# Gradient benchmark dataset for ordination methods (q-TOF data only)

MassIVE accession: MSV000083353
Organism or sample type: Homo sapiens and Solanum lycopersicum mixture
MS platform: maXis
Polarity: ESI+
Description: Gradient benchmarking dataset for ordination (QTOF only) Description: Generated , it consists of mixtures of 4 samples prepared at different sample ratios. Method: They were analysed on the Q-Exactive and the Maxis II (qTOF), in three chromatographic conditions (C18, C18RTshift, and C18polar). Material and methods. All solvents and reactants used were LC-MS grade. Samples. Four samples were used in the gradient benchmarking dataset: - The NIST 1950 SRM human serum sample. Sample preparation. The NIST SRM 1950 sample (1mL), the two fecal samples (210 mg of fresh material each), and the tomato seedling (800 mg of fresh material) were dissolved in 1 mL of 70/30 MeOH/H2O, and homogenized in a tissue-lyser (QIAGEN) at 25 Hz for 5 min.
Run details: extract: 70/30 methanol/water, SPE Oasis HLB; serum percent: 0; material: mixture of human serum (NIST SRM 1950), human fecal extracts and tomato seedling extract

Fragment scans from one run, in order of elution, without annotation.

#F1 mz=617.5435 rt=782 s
195.1046 426
331.9600 181
335.2187 615
337.2744 241
339.2865 118
393.9675 142
413.9938 110
455.9891 145
475.9991 118
477.9915 261
540.0065 999
558.0176 301
599.5015 163
615.5724 199

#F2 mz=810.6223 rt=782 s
147.1171 45
149.1340 46
184.0743 269
192.0689 73
201.1657 58
215.1785 83
236.0926 76
311.2737 45
321.2517 107
339.2673 213
340.2706 67
382.1964 45
492.3114 999
493.3169 242

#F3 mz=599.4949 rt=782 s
282.8159 153
312.3251 313
319.2264 999
320.2201 142
596.5927 162

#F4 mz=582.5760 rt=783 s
121.0922 26
165.1285 38
215.1487 25
249.2175 24
252.2703 140
253.2372 22
264.1946 32
264.2680 999
265.2720 255
282.2787 205
283.2917 41
528.5188 24
558.0182 61
564.5253 27

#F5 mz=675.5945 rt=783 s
135.1183 105
149.1306 167
175.1456 91
195.1369 89
221.1550 87
247.1701 179
275.1999 126
277.2158 96
323.2520 81
357.2779 999
358.2822 135
373.2322 362
374.2389 121
673.5057 313

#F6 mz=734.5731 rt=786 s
221.1081 41
265.2645 55
284.3001 56
285.2938 41
379.1590 48
401.2502 39
454.2922 999
455.2938 245
456.2973 52
552.5328 104
553.5353 82
570.5340 61
732.4839 51

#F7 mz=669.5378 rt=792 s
147.1165 326
307.2263 721
375.2585 287
409.1703 258
609.4911 999
622.0251 708
653.5143 366

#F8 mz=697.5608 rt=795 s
135.1171 246
158.0815 423
164.1541 248
201.1636 298
215.1776 407
216.1907 243
306.2111 261
323.2579 394
339.2643 483
401.2640 999
414.3018 946
415.2503 248
415.3005 401
695.5038 323

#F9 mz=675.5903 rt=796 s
149.1326 69
161.1326 59
163.1487 60
215.1801 68
247.1709 84
247.2444 80
261.1868 83
265.2519 109
275.2021 66
283.2649 64
311.2736 65
339.2688 132
357.2799 999
358.2820 261

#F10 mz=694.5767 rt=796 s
147.0733 93
201.1625 303
215.1779 179
229.1930 138
243.1738 105
243.2104 125
283.2652 103
321.2564 252
323.2603 226
339.2687 410
340.2715 120
357.2804 509
414.2994 999
415.3065 190

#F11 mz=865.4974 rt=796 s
87.0352 19
323.2577 48
324.2644 27
397.2676 33
461.2747 26
697.4197 30
697.5377 999
698.5395 566
699.5474 124
863.6186 19

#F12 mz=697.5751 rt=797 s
175.1522 105
321.2377 83
323.2564 999
324.2596 88
339.2714 89
340.2685 95
358.2777 126
397.2753 196
401.2665 556
402.2661 90
414.3030 211
415.2539 126
415.3167 85
695.4885 164
